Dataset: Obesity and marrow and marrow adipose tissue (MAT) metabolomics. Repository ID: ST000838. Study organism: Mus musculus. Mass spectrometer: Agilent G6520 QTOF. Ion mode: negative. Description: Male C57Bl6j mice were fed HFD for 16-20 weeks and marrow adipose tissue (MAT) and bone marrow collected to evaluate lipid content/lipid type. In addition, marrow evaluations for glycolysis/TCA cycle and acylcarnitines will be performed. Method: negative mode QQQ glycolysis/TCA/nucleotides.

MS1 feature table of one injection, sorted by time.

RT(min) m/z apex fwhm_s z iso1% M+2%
3.65 230.990 9.0e2 24 - - -
3.65 683.352 8.2e2 11 - - -
3.66 595.302 1.5e3 24 - - -
3.66 565.286 1.4e3 46 1 40 -
3.66 483.209 1.3e3 33 - - -
3.66 301.216 1.0e3 58 - - -
3.68 371.181 1.1e3 36 - - -
3.68 481.227 1.0e3 21 - - -
3.68 569.269 8.7e2 12 - - -
3.68 679.346 8.0e2 27 - - -
3.68 331.922 7.8e2 30 - - -
3.70 363.170 1.8e3 55 - - -
3.70 699.349 1.2e3 42 - - -
3.70 181.011 1.1e3 28 - - -
3.70 250.984 1.0e3 24 - - -
3.70 253.218 9.7e2 23 - - -
3.70 371.185 9.2e2 16 - - -
3.70 455.188 9.2e2 15 - - -
3.70 579.300 9.1e2 35 - - -
3.71 567.272 1.8e3 44 - - -
3.71 381.139 1.8e3 21 - - -
3.71 185.156 1.6e3 14 - - -
3.71 517.269 1.6e3 27 - - -
3.71 401.198 1.5e3 24 - - -
3.71 533.275 1.4e3 12 - - -
3.71 327.025 1.4e3 11 - - -
3.71 341.038 1.0e3 19 - - -
3.71 346.164 8.5e2 17 - - -
3.71 472.245 8.5e2 17 - - -
3.73 407.190 1.1e3 37 - - -
3.73 497.219 9.6e2 11 - - -
3.73 537.260 9.5e2 8 - - -
3.73 237.084 9.4e2 14 - - -
3.73 641.310 9.2e2 44 1 46 58
3.73 446.234 8.9e2 21 - - -
3.75 479.224 1.2e3 5 - - -
3.75 511.232 9.3e2 11 - - -
3.75 541.258 7.7e2 16 - - -
3.76 327.021 1.7e3 51 - - -
3.76 212.930 9.2e2 19 - - -
3.78 549.281 1.5e3 37 - - -
3.78 473.249 1.3e3 10 - - -
3.78 529.274 1.0e3 13 - - -
3.78 313.173 9.5e2 21 - - -
3.78 587.338 9.0e2 19 - - -
3.78 409.158 8.7e2 13 - - -
3.78 374.175 7.8e2 6 - - -
3.80 265.150 1.2e3 106 - - -
3.80 280.985 9.1e2 17 - - -
3.80 385.186 8.8e2 5 - - -
3.80 485.231 8.2e2 9 - - -
3.81 437.197 1.3e3 10 - - -
3.81 313.167 1.1e3 31 - - -
3.81 275.107 1.1e3 8 - - -
3.81 429.212 9.5e2 23 - - -
3.81 346.157 8.7e2 7 - - -
3.83 455.179 1.2e3 25 - - -
3.83 547.282 1.2e3 15 1 40 -
3.83 333.153 9.4e2 9 - - -
3.83 217.056 8.8e2 11 - - -
3.83 460.235 8.0e2 43 - - -
3.85 230.989 9.7e2 45 - - -
3.85 315.158 9.2e2 7 - - -
3.85 486.252 8.9e2 20 - - -
3.86 489.258 1.7e3 13 - - -
3.86 431.209 1.3e3 27 - - -
3.86 139.010 1.1e3 4 - - -
3.86 391.187 1.0e3 15 - - -
3.86 563.283 9.9e2 20 - - -
3.88 263.059 1.7e3 74 - - -
3.88 305.129 1.6e3 23 - - -
3.88 388.138 8.4e2 16 - - -
3.88 539.250 7.9e2 6 - - -
3.88 545.288 7.8e2 10 - - -
3.90 417.204 1.9e3 24 - - -
3.90 347.152 1.5e3 9 - - -
3.90 315.258 9.7e2 8 - - -
3.90 635.339 7.6e2 44 - - -
3.91 339.038 1.8e3 97 - - -
3.91 287.121 1.4e3 11 - - -
3.91 375.186 1.2e3 11 - - -
3.91 505.262 1.1e3 36 - - -
3.91 437.202 1.0e3 10 - - -
3.91 495.240 9.5e2 18 - - -
3.91 289.914 9.2e2 17 - - -
3.91 212.934 8.5e2 21 - - -
3.91 365.141 8.1e2 8 - - -
3.93 268.904 1.1e3 99 - - -
3.93 435.210 1.1e3 9 - - -
3.93 375.181 1.1e3 17 - - -
3.93 253.221 9.5e2 31 - - -
3.93 297.154 8.9e2 20 - - -
3.93 639.323 8.2e2 51 - - -
3.95 405.194 1.4e3 6 - - -
3.95 489.266 1.4e3 23 - - -
3.95 316.066 1.3e3 25 - - -
3.95 128.036 8.3e2 54 - - -
3.95 699.357 8.1e2 14 - - -
3.96 365.148 7.7e2 10 - - -
3.98 395.153 9.1e2 12 - - -
4.00 401.207 1.3e3 15 - - -
4.01 377.091 1.7e3 34 - - -
4.01 503.272 1.5e3 10 - - -
4.01 325.181 9.8e2 15 - - -
4.01 217.107 9.6e2 7 - - -
4.03 421.219 1.8e3 48 - - -
4.03 329.099 1.8e3 39 - - -
4.03 507.253 1.1e3 10 - - -
4.03 288.071 1.0e3 101 - - -
4.05 437.199 9.9e2 15 - - -
4.05 297.033 8.6e2 23 - - -
4.05 439.183 8.1e2 13 - - -
4.06 327.024 1.5e3 12 - - -
4.06 475.245 1.3e3 22 - - -
4.06 325.104 1.2e3 18 - - -
4.06 315.145 1.1e3 25 - - -
4.06 280.988 8.5e2 28 - - -
4.08 433.213 1.8e3 12 - - -
4.08 503.266 1.4e3 25 - - -
4.08 415.191 1.2e3 14 - - -
4.08 577.291 8.4e2 19 - - -
4.10 194.908 1.4e3 45 - - -
4.10 299.191 1.2e3 13 - - -
4.10 443.218 8.4e2 13 - - -
4.10 269.249 7.8e2 44 - - -
4.11 311.166 1.2e3 13 - - -
4.11 335.905 8.0e2 32 - - -
4.13 330.978 1.2e3 14 - - -
4.13 297.029 8.9e2 10 - - -
4.13 272.886 8.6e2 43 - - -
4.13 229.111 8.0e2 7 - - -
4.15 329.165 1.2e3 14 - - -
4.16 360.169 1.0e3 10 - - -
4.16 181.006 9.6e2 8 - - -
4.16 365.033 9.0e2 26 - - -
4.18 472.248 8.2e2 57 - - -
4.20 275.117 1.8e3 31 - - -
4.20 405.192 1.1e3 15 - - -
4.20 377.185 8.3e2 7 - - -
4.21 435.218 1.2e3 13 - - -
4.21 465.224 8.4e2 5 - - -
4.23 375.175 1.1e3 19 - - -
4.23 341.035 1.1e3 59 - - -
4.23 303.143 1.0e3 19 - - -
4.23 517.272 1.0e3 17 - - -
4.23 391.194 8.5e2 14 - - -
4.23 215.096 7.7e2 13 - - -
4.24 316.065 1.5e3 23 - - -
4.24 587.351 7.9e2 18 - - -
4.26 229.108 1.4e3 6 - - -
4.26 461.245 1.3e3 6 - - -
4.26 329.158 1.2e3 21 - - -
4.26 531.287 9.4e2 6 - - -
4.29 433.217 1.7e3 8 - - -
4.29 311.170 1.2e3 10 - - -
4.29 288.073 1.0e3 9 - - -
4.29 493.254 9.4e2 7 - - -
4.29 429.206 8.5e2 21 - - -
4.31 330.975 1.2e3 18 - - -
4.31 257.130 8.7e2 12 - - -
4.31 502.260 8.2e2 34 - - -
4.33 356.999 1.2e3 28 - - -
4.33 287.127 1.1e3 11 - - -
4.33 212.932 1.0e3 69 - - -
4.33 473.252 8.3e2 17 - - -
4.34 435.222 1.5e3 34 - - -
4.34 345.160 1.5e3 27 - - -
4.34 373.185 1.0e3 16 - - -
4.34 149.029 9.4e2 12 - - -
4.34 431.196 9.2e2 5 - - -
4.34 377.093 8.0e2 12 - - -
4.36 477.243 9.5e2 16 - - -
4.36 437.197 9.4e2 23 - - -
4.38 501.262 1.1e3 30 - - -
4.38 372.139 9.6e2 32 - - -
4.38 367.124 9.0e2 6 - - -
4.38 149.032 8.4e2 23 - - -
4.39 330.925 1.8e3 9 - - -
4.39 388.143 9.4e2 18 - - -
4.41 259.121 1.6e3 27 - - -
4.41 491.256 1.2e3 25 - - -
4.41 333.151 8.4e2 8 - - -
4.41 293.178 7.5e2 17 - - -
4.43 257.928 1.5e3 116 - - -
4.43 171.139 1.4e3 14 - - -
4.43 509.260 1.1e3 22 - - -
4.43 583.308 7.6e2 20 - - -
4.44 433.211 1.7e3 30 1 37 -
4.44 271.120 1.4e3 21 - - -
4.46 250.041 1.1e3 19 - - -
4.46 280.985 1.0e3 8 - - -
4.46 180.992 9.3e2 21 - - -
4.46 304.067 8.4e2 20 - - -
4.48 195.036 9.5e2 63 - - -
4.48 276.935 9.3e2 33 - - -
4.49 461.258 1.3e3 6 - - -
4.49 317.125 1.2e3 20 - - -
4.49 325.186 1.2e3 81 - - -
4.49 486.257 1.1e3 17 - - -
4.49 463.242 8.9e2 18 - - -
